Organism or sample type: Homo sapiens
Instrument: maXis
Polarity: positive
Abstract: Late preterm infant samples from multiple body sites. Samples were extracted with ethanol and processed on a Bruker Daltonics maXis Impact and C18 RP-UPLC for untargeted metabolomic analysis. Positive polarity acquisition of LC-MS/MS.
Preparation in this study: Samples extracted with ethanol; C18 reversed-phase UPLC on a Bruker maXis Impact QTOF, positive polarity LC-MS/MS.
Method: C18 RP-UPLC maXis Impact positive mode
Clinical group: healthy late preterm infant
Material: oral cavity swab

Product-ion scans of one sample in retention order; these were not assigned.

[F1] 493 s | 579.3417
m/z 152.9979  7 | 162.9814  8 | 180.9927  46 | 199.0029  10 | 216.9936  8 | 219.0097  9 | 235.0039  33 | 237.0566  10 | 244.9877  20 | 262.9998  100 | 264.0027  8 | 319.0642  12 | 393.1383  5 | 449.2031  6

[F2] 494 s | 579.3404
m/z 152.9970  8 | 162.9821  8 | 180.9927  43 | 199.0030  8 | 216.9933  8 | 219.0091  9 | 235.0036  32 | 237.0558  9 | 244.9876  17 | 262.9992  100 | 264.0031  10 | 319.0624  12 | 375.1259  5 | 449.2041  7

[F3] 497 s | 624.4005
m/z 477.9982  4 | 540.0161  10 | 558.0265  4 | 622.0406  100

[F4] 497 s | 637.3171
m/z 147.1186  8 | 239.0508  5 | 337.0292  27 | 338.0322  3 | 393.0935  38 | 394.0953  6 | 469.1256  6 | 525.1897  33 | 526.1931  9 | 581.2535  100 | 582.2576  32 | 583.2587  6 | 637.3172  37

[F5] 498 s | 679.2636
m/z 337.0292  8 | 337.1098  47 | 338.1146  10 | 365.1425  100 | 366.1451  24 | 393.0935  14 | 525.1904  15 | 526.1906  4 | 581.2529  70 | 582.2580  24 | 583.2563  5 | 637.3172  54 | 638.3214  17

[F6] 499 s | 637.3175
m/z 147.1195  8 | 239.0505  5 | 337.0296  28 | 338.0338  3 | 393.0925  39 | 394.0974  6 | 469.1273  5 | 525.1899  31 | 526.1909  9 | 581.2530  100 | 582.2548  29 | 583.2591  5 | 637.3165  39

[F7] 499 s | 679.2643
m/z 337.1101  44 | 338.1136  10 | 365.1418  100 | 366.1446  20 | 367.1466  3 | 525.1902  4 | 581.2531  21 | 582.2566  6 | 637.3153  16 | 638.3182  6

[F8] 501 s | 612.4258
m/z 117.0931  3 | 175.1332  1 | 180.9910  4 | 199.0062  1 | 267.1584  2 | 269.1385  1 | 283.2682  4 | 337.1086  2 | 389.2573  2 | 563.3892  2 | 609.3421  3 | 609.4070  2 | 610.3621  2 | 612.4256  100

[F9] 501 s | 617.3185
m/z 179.0715  9 | 259.0364  10 | 269.1395  25 | 315.1003  23 | 331.9593  11 | 389.1738  11 | 393.9771  14 | 455.9955  16 | 475.9993  19 | 477.9980  32 | 540.0150  100 | 558.0240  28 | 613.9314  10 | 617.3174  85

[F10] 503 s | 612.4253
m/z 117.0917  1 | 180.9907  2 | 255.1625  1 | 283.2723  2 | 315.0999  2 | 337.1089  2 | 389.1760  1 | 389.2565  2 | 417.2460  1 | 505.3341  1 | 609.3522  3 | 609.4169  3 | 610.3525  2 | 612.4246  100

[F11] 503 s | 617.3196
m/z 179.0682  12 | 259.0392  13 | 269.1418  25 | 315.1020  26 | 393.9795  19 | 413.9800  10 | 455.9947  12 | 475.9961  18 | 477.9953  30 | 540.0158  80 | 558.0264  33 | 613.9238  11 | 614.4315  9 | 617.3177  100

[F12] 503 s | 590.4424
m/z 87.0469  11 | 99.0814  7 | 108.0887  12 | 117.0930  23 | 175.1378  16 | 180.9924  7 | 209.0593  8 | 233.1776  6 | 337.1059  11 | 379.2096  9 | 411.3649  8 | 587.4221  100 | 588.4285  46 | 590.4343  6

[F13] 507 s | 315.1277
m/z 105.0354  38 | 149.0616  100 | 150.0652  13

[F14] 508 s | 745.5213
m/z 337.1080  6 | 365.1452  2 | 743.5309  2 | 745.5193  100

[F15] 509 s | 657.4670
m/z 309.2848  2 | 310.2864  2 | 337.1068  3 | 338.1131  2 | 339.1175  2 | 345.1899  1 | 657.4659  100

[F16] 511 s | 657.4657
m/z 337.1070  8 | 338.1159  5 | 655.4335  2 | 657.4654  100

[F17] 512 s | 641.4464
m/z 117.0908  4 | 175.1382  3 | 305.1595  4 | 325.2031  14 | 337.1085  20 | 338.1131  4 | 638.4181  3 | 639.4552  5 | 641.4487  100

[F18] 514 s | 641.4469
m/z 117.0914  3 | 175.1355  2 | 186.1292  2 | 233.1776  2 | 297.2810  2 | 325.2002  8 | 326.2065  2 | 337.1078  6 | 338.1107  2 | 638.4374  1 | 639.4321  4 | 641.4460  100

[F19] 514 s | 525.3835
m/z 211.0987  4 | 267.1239  5 | 313.2769  6 | 522.5778  5 | 522.6124  6 | 523.3658  39 | 523.6185  6 | 525.3854  100

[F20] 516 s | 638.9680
m/z 117.0940  87 | 157.1241  25 | 175.1356  47 | 233.1775  41 | 313.2071  22 | 325.1997  63 | 337.1091  100 | 389.2534  42 | 447.3031  31 | 505.3506  40 | 563.3877  23 | 564.3891  21 | 621.4265  22 | 635.4885  20

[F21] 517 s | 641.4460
m/z 117.0929  2 | 175.1326  1 | 303.1425  1 | 305.1629  1 | 325.2041  4 | 331.2144  1 | 337.1071  4 | 389.2642  1 | 447.2976  2 | 563.3920  2 | 621.4231  2 | 639.4213  1 | 639.4542  1 | 641.4470  100

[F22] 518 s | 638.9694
m/z 117.0942  39 | 157.1063  33 | 175.1363  66 | 186.1267  33 | 233.1817  30 | 325.2011  84 | 331.2109  43 | 337.1144  100 | 447.2920  26 | 505.3429  49 | 563.3630  22 | 581.2548  25 | 621.4309  35 | 637.4135  36

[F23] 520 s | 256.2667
m/z 70.0687  6 | 83.0867  9 | 84.0826  11 | 98.1001  6 | 238.2550  12 | 239.2596  7 | 256.2670  100

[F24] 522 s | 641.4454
m/z 115.0784  4 | 117.0912  6 | 149.0573  4 | 305.1630  8 | 325.2028  21 | 337.1100  23 | 338.1141  6 | 639.4643  4 | 641.4467  100

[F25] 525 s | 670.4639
m/z 313.2073  2 | 337.1072  4 | 365.1426  4 | 505.3383  3 | 563.3826  3 | 667.4537  4 | 667.5321  3 | 668.4495  3 | 668.5240  2 | 670.4660  100

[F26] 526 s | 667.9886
m/z 89.0622  36 | 117.0935  100 | 157.1050  49 | 175.1383  52 | 233.1775  74 | 325.2025  37 | 337.1076  59 | 351.1257  37 | 365.1391  67 | 366.1491  39 | 389.2544  80 | 505.3436  60 | 664.4732  59 | 665.4802  46

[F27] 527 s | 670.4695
m/z 117.0917  1 | 157.1055  1 | 175.1347  2 | 186.1275  2 | 233.1788  2 | 331.2136  1 | 337.1125  2 | 371.2455  1 | 389.2580  3 | 447.2987  2 | 563.3818  2 | 667.4575  2 | 668.4849  1 | 670.4678  100

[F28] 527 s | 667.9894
m/z 117.0917  100 | 157.1052  45 | 175.1353  99 | 186.1269  59 | 233.1778  46 | 313.2068  33 | 337.1087  70 | 338.1116  32 | 389.2551  97 | 447.2869  73 | 505.3406  44 | 563.3852  36 | 621.4307  35 | 665.4473  48

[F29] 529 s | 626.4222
m/z 541.0142  9 | 559.0237  7 | 623.0410  100 | 624.0414  22 | 626.4223  23

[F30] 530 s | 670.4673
m/z 117.0926  2 | 157.1064  1 | 175.1338  2 | 186.1268  2 | 331.2152  1 | 337.1073  2 | 365.1436  1 | 389.2570  3 | 407.2130  2 | 447.3001  6 | 505.3413  2 | 563.3892  2 | 621.4290  1 | 670.4661  100

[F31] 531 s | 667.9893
m/z 117.0926  100 | 157.1050  29 | 175.1357  70 | 186.1270  29 | 233.1801  41 | 255.1595  25 | 337.1103  85 | 389.2598  56 | 447.2970  57 | 505.3465  55 | 563.3802  55 | 621.4196  23 | 665.4531  29 | 665.4980  38

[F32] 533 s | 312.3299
m/z 88.0774  18 | 105.0360  30 | 149.0616  78 | 150.0614  4 | 310.3122  5 | 312.3303  100

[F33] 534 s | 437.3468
m/z 95.0871  1 | 107.0862  1 | 125.1351  1 | 135.0837  1 | 135.1185  1 | 149.0983  2 | 159.1180  2 | 173.1316  1 | 235.1705  2 | 285.2278  1 | 287.2404  2 | 419.3365  3 | 437.3463  100

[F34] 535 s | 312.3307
m/z 88.0793  6 | 95.0522  3 | 105.0354  39 | 116.9725  5 | 118.9681  9 | 135.0805  6 | 136.0885  3 | 139.9926  5 | 149.0613  100 | 150.0654  5 | 310.3164  4 | 312.3302  100

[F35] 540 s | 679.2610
m/z 117.0923  3 | 337.1089  47 | 338.1113  9 | 365.1407  100 | 366.1434  24

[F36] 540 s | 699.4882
m/z 117.0925  4 | 157.1051  2 | 175.1352  2 | 184.0736  1 | 233.1802  2 | 337.1136  1 | 389.2551  2 | 447.2985  2 | 505.3425  4 | 563.3856  3 | 621.4305  2 | 680.4650  1 | 697.4631  1 | 699.4886  100

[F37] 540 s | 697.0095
m/z 117.0926  100 | 157.1073  29 | 175.1357  68 | 186.1257  30 | 233.1742  43 | 331.2090  29 | 337.1073  30 | 389.2558  47 | 447.2990  51 | 505.3409  60 | 563.3846  36 | 621.4330  25 | 622.4217  18 | 695.4876  18

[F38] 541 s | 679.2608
m/z 108.0876  3 | 117.0926  4 | 175.1341  4 | 337.1092  50 | 338.1112  10 | 365.1406  100 | 366.1452  21 | 367.1447  4

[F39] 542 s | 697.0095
m/z 115.0772  28 | 117.0912  70 | 157.1052  33 | 175.1373  74 | 186.1261  45 | 233.1750  32 | 313.2015  34 | 337.1058  30 | 389.2574  35 | 447.2983  100 | 505.3413  70 | 563.3832  29 | 621.4316  40 | 679.4718  32

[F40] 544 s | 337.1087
m/z 298.3130  16 | 299.3203  3 | 335.1888  5 | 337.1091  100

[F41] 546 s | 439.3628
m/z 95.0860  4 | 107.0868  3 | 109.1037  3 | 121.1013  4 | 123.1138  4 | 147.1145  4 | 149.0975  7 | 175.1490  4 | 177.1664  4 | 233.1559  7 | 287.2328  5 | 301.2166  4 | 421.3542  4 | 439.3630  100

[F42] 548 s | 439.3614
m/z 109.1029  8 | 121.1010  6 | 137.0984  6 | 149.1005  6 | 163.1145  7 | 261.2128  5 | 287.2401  12 | 421.3465  7 | 439.3644  100

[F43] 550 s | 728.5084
m/z 117.0926  4 | 175.1313  2 | 313.2008  2 | 337.1075  5 | 389.2571  4 | 447.2972  4 | 621.4199  2 | 724.9914  4 | 725.5031  15 | 725.8389  17 | 726.1767  10 | 726.5046  7 | 726.8394  2 | 728.5083  100

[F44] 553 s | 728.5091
m/z 117.0926  4 | 175.1337  2 | 186.1260  2 | 233.1785  2 | 389.2519  2 | 447.2975  3 | 505.3399  2 | 563.3857  3 | 621.4255  2 | 725.5081  7 | 725.8414  8 | 726.1760  5 | 726.5084  2 | 728.5084  100

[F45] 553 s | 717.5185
m/z 115.0761  30 | 117.0933  100 | 157.1041  30 | 175.1348  84 | 186.1270  45 | 233.1757  44 | 313.2014  27 | 331.2148  33 | 389.2568  69 | 447.2969  91 | 505.3419  70 | 563.3837  56 | 621.4284  43 | 679.4716  48

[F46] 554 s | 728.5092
m/z 117.0920  3 | 175.1348  3 | 186.1235  2 | 337.1098  2 | 389.2557  3 | 447.3004  3 | 505.3394  3 | 563.3847  3 | 621.4270  2 | 725.5097  5 | 725.8430  7 | 726.1783  5 | 726.5080  2 | 728.5084  100

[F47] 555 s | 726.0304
m/z 115.0773  28 | 117.0917  74 | 157.1077  44 | 175.1346  65 | 186.1263  55 | 331.2144  35 | 337.1062  100 | 389.2571  78 | 447.2990  67 | 505.3426  50 | 563.3823  56 | 621.4254  64 | 679.4668  35 | 723.3981  28

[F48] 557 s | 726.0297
m/z 115.0764  77 | 117.0915  87 | 157.1084  48 | 175.1341  70 | 186.1256  55 | 233.1769  49 | 337.1073  86 | 389.2550  88 | 447.2976  100 | 467.3168  50 | 505.3375  56 | 563.3790  75 | 621.4266  49 | 679.4677  50

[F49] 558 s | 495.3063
m/z 318.7983  2 | 495.3064  100

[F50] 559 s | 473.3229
m/z 147.1189  4 | 249.0683  19 | 305.1338  54 | 306.1395  9 | 337.1063  10 | 361.1964  100 | 362.1992  21 | 417.2612  19 | 471.3348  4

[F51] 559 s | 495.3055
m/z 318.7967  6 | 336.8048  6 | 426.8013  6 | 495.3062  100

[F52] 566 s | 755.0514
m/z 117.0920  100 | 157.1058  50 | 157.1210  46 | 175.1339  69 | 186.1283  36 | 233.1761  47 | 389.2557  75 | 447.2992  76 | 505.3396  83 | 563.3849  72 | 564.3896  32 | 621.4238  68 | 679.4724  53 | 737.5071  34

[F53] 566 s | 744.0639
m/z 115.0762  43 | 117.0922  100 | 157.1039  38 | 157.1238  42 | 175.1333  76 | 186.1260  29 | 233.1763  38 | 331.2103  28 | 389.2547  84 | 447.2964  95 | 505.3389  67 | 563.3840  66 | 621.4208  58 | 679.4677  44

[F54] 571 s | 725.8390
m/z 115.0777  6 | 117.0915  7 | 233.1749  6 | 337.1077  5 | 389.2575  7 | 409.2783  9 | 438.2899  5 | 447.2957  5 | 467.3153  5 | 467.8143  10 | 496.3344  9 | 525.3564  7 | 679.4658  11 | 725.8423  100

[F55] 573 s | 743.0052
m/z 87.0434  3 | 115.0760  4 | 117.0934  4 | 175.1329  7 | 313.1924  4 | 337.1074  10 | 417.2508  3 | 447.2946  3 | 505.3391  3 | 621.4102  4 | 679.4642  3 | 719.4980  3 | 737.5042  3 | 743.0059  100

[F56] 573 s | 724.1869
m/z 87.0442  60 | 117.0911  63 | 175.1348  73 | 337.1061  76 | 389.2525  100 | 409.2741  71 | 438.2915  67 | 447.2955  56 | 467.3179  61 | 496.3419  74 | 505.3372  77 | 554.3770  73 | 621.4335  81 | 720.9830  100

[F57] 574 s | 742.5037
m/z 87.0448  7 | 115.0783  3 | 117.0920  5 | 175.1330  3 | 337.1064  7 | 417.2479  3 | 447.2978  4 | 505.3352  3 | 563.3840  3 | 679.4594  4 | 719.5014  3 | 720.0060  2 | 737.5118  3 | 742.5026  100

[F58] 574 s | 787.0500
m/z 117.0913  6 | 175.1351  4 | 186.1267  4 | 337.1039  5 | 389.2567  2 | 447.2976  4 | 505.3418  4 | 563.3795  4 | 621.4242  5 | 679.4669  2 | 680.4710  2 | 737.5096  2 | 785.5365  3 | 787.0506  100

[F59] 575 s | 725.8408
m/z 87.0456  6 | 117.0900  5 | 157.1243  5 | 186.1279  5 | 337.1103  7 | 389.2511  5 | 409.2682  9 | 438.2899  10 | 447.2979  9 | 467.3079  5 | 505.3362  10 | 621.4257  7 | 679.4666  8 | 725.8406  100

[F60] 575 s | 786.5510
m/z 117.0921  4 | 157.1048  2 | 175.1330  3 | 186.1268  2 | 233.1769  2 | 337.1077  2 | 389.2555  4 | 447.2979  5 | 505.3389  4 | 563.3820  4 | 621.4255  5 | 679.4675  4 | 737.5107  3 | 786.5496  100

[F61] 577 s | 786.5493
m/z 117.0914  3 | 157.1053  2 | 175.1346  3 | 186.1266  2 | 233.1779  2 | 331.2135  2 | 389.2546  4 | 447.2983  5 | 505.3372  4 | 563.3824  4 | 621.4218  3 | 679.4661  3 | 737.5100  2 | 786.5506  100

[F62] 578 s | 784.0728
m/z 115.0760  38 | 117.0926  97 | 157.1207  51 | 175.1335  64 | 186.1257  60 | 233.1774  50 | 313.1983  33 | 389.2545  94 | 447.2976  100 | 505.3409  73 | 563.3796  79 | 621.4247  60 | 679.4685  52 | 737.5139  58

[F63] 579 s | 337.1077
m/z 335.1855  3 | 337.1075  100

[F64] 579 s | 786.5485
m/z 117.0918  4 | 157.1057  1 | 175.1344  3 | 186.1256  3 | 331.2114  1 | 389.2548  3 | 447.2971  4 | 505.3398  4 | 506.3430  2 | 563.3808  4 | 621.4271  3 | 679.4671  2 | 737.5125  2 | 786.5495  100

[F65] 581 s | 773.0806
m/z 115.0764  53 | 117.0917  83 | 157.1057  24 | 175.1345  45 | 233.1764  28 | 337.1084  21 | 389.2526  49 | 447.2972  55 | 505.3387  41 | 563.3857  47 | 621.4229  55 | 679.4668  33 | 737.5065  31 | 771.5276  100

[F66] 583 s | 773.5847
m/z 115.0767  18 | 117.0915  12 | 175.1346  14 | 233.1753  11 | 337.1079  10 | 389.2559  17 | 447.2933  24 | 505.3396  19 | 563.3767  19 | 621.4274  10 | 679.4740  9 | 737.5065  8 | 771.5237  100 | 772.0276  95

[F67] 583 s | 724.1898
m/z 115.0765  50 | 117.0918  100 | 175.1345  39 | 244.1625  33 | 337.1101  79 | 380.2471  44 | 389.2522  37 | 409.2745  40 | 438.7908  33 | 447.2945  45 | 467.3100  33 | 496.3347  41 | 525.3549  39 | 679.4662  48

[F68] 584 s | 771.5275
m/z 87.0452  9 | 115.0744  5 | 117.0914  12 | 157.1218  7 | 175.1353  7 | 313.2006  5 | 337.1089  11 | 389.2531  7 | 447.2997  10 | 505.3348  5 | 621.4247  7 | 679.4650  7 | 737.5213  6 | 771.5228  100

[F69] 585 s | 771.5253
m/z 87.0462  11 | 115.0757  4 | 117.0924  10 | 175.1325  6 | 233.1799  4 | 313.2029  4 | 337.1070  10 | 338.1111  4 | 389.2557  4 | 447.2949  4 | 505.3333  6 | 563.3895  7 | 737.5240  3 | 771.5241  100

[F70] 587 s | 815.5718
m/z 99.0821  2 | 117.0913  3 | 157.1055  2 | 175.1345  2 | 186.1238  2 | 233.1760  3 | 337.1065  5 | 389.2529  4 | 447.2958  5 | 505.3356  4 | 563.3817  3 | 621.4241  4 | 679.4652  5 | 815.5702  100

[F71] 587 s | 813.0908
m/z 117.0913  100 | 157.1040  54 | 175.1337  48 | 186.1276  88 | 233.1760  52 | 337.1071  82 | 389.2546  50 | 447.2964  76 | 505.3399  94 | 563.3810  86 | 621.4219  97 | 679.4611  57 | 737.5031  68 | 795.5517  61

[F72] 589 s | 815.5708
m/z 117.0916  4 | 157.1054  3 | 175.1331  3 | 186.1269  3 | 215.1460  2 | 337.1073  3 | 389.2543  3 | 447.2950  5 | 505.3394  4 | 563.3826  5 | 621.4231  3 | 679.4648  2 | 737.5145  3 | 815.5701  100

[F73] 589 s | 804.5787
m/z 115.0765  62 | 117.0920  100 | 157.1233  29 | 175.1340  67 | 233.1767  44 | 331.2122  31 | 389.2530  50 | 447.2961  57 | 505.3405  59 | 563.3827  67 | 621.4295  50 | 679.4679  43 | 737.5089  47 | 795.5494  41

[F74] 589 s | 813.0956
m/z 117.0922  92 | 157.1052  35 | 157.1240  36 | 175.1337  80 | 186.1245  56 | 337.1077  42 | 389.2537  66 | 447.2945  100 | 505.3408  88 | 563.3809  71 | 621.4277  61 | 679.4719  63 | 737.5043  38 | 795.5561  37

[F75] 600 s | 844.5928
m/z 117.0911  7 | 157.1031  3 | 157.1237  4 | 175.1325  4 | 186.1234  4 | 337.1102  3 | 389.2544  4 | 447.2930  6 | 505.3380  5 | 563.3815  3 | 621.4293  4 | 679.4684  4 | 737.5049  4 | 844.5896  100

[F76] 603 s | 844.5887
m/z 99.0825  2 | 117.0919  4 | 157.1204  2 | 175.1341  4 | 186.1258  3 | 233.1769  3 | 389.2536  3 | 447.2957  5 | 505.3424  5 | 563.3804  4 | 621.4231  5 | 679.4672  5 | 737.5131  5 | 844.5908  100

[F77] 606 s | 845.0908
m/z 117.0917  4 | 157.1036  3 | 157.1239  3 | 186.1242  3 | 337.1045  3 | 389.2525  4 | 447.2932  7 | 505.3380  6 | 563.3779  4 | 621.4236  5 | 679.4680  4 | 795.5508  3 | 843.5820  8 | 845.0926  100

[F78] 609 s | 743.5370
m/z 117.0913  94 | 175.1315  100 | 337.1054  70 | 389.2533  51 | 438.2865  62 | 447.2929  63 | 467.3074  53 | 496.3366  64 | 505.3412  79 | 525.8621  66 | 554.3821  62 | 621.4243  74 | 679.4653  84 | 737.5071  68

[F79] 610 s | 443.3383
m/z 179.0665  4 | 259.0361  4 | 315.0980  4 | 333.1144  4 | 389.1765  9 | 443.3371  100

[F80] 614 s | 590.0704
m/z 117.0923  3 | 155.0812  4 | 174.0725  8 | 247.0509  3 | 249.0641  4 | 331.2120  3 | 365.1382  4 | 389.2505  5 | 409.2720  3 | 438.2965  3 | 447.2966  6 | 539.2758  3 | 563.3835  4 | 590.0704  100

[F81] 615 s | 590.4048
m/z 117.0918  3 | 174.0716  5 | 203.0967  6 | 232.1150  4 | 337.1066  2 | 351.2276  2 | 365.1469  3 | 389.2542  3 | 447.2929  4 | 467.3084  2 | 505.3376  3 | 563.3792  4 | 588.0693  2 | 590.4061  100

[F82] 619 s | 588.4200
m/z 155.0759  45 | 174.0725  71 | 203.0938  75 | 209.0318  40 | 232.1188  100 | 313.1978  43 | 365.1426  55 | 380.2522  40 | 389.2522  64 | 409.7669  48 | 447.2935  92 | 505.3339  50 | 558.0172  50 | 563.3754  52

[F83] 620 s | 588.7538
m/z 174.0721  100 | 203.0948  61 | 204.0935  26 | 232.1158  36 | 249.0690  27 | 261.1422  33 | 337.1102  47 | 371.2382  20 | 423.1949  24 | 447.2916  31 | 448.2953  30 | 505.3382  56 | 558.0210  21 | 563.3734  25

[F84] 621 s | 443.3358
m/z 294.0427  4 | 315.0957  6 | 389.1682  9 | 441.3278  8 | 443.3364  100

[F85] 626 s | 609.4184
m/z 117.0913  2 | 155.0801  2 | 203.0927  2 | 249.0627  3 | 313.2024  3 | 371.2414  2 | 389.2549  6 | 409.2733  2 | 438.2923  3 | 447.2941  8 | 467.3108  3 | 505.3338  3 | 563.3766  3 | 609.4189  100

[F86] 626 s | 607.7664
m/z 117.0917  87 | 155.0785  54 | 174.0749  86 | 186.1235  48 | 232.1121  46 | 380.2531  47 | 380.7498  37 | 389.2516  93 | 409.7719  37 | 438.2904  64 | 447.2940  100 | 467.3107  67 | 505.3375  54 | 563.3774  71

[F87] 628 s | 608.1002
m/z 117.0912  98 | 174.0742  50 | 175.1323  57 | 203.0948  43 | 232.1147  47 | 313.2019  46 | 389.2508  89 | 409.2690  64 | 438.2878  62 | 447.2959  98 | 496.3356  50 | 505.3337  100 | 525.3551  52 | 563.3804  96

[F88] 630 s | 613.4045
m/z 174.0734  8 | 203.0941  5 | 209.0325  6 | 232.1152  4 | 249.0631  6 | 307.1066  4 | 365.1456  5 | 423.1876  5 | 609.4215  5 | 609.7530  50 | 610.0869  100 | 610.4219  57 | 610.7560  14 | 611.0977  4

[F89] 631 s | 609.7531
m/z 117.0919  3 | 174.0721  4 | 203.0914  2 | 209.0336  3 | 249.0626  3 | 351.2237  2 | 371.2421  3 | 380.2477  3 | 389.2501  5 | 447.2959  6 | 496.3355  3 | 505.3395  4 | 563.3820  6 | 609.7538  100

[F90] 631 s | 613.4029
m/z 174.0764  6 | 232.1146  6 | 249.0635  7 | 307.1057  5 | 309.1029  5 | 365.1451  9 | 447.2987  6 | 505.3402  6 | 563.3770  9 | 609.7512  41 | 610.0283  6 | 610.0871  100 | 610.4210  71 | 610.7550  20

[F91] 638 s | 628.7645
m/z 157.1041  4 | 174.0728  3 | 186.1237  5 | 380.2521  3 | 389.2555  6 | 409.2675  4 | 438.2902  4 | 447.2931  7 | 448.3051  3 | 505.3242  5 | 563.3794  8 | 621.4203  6 | 622.4178  3 | 628.7665  100
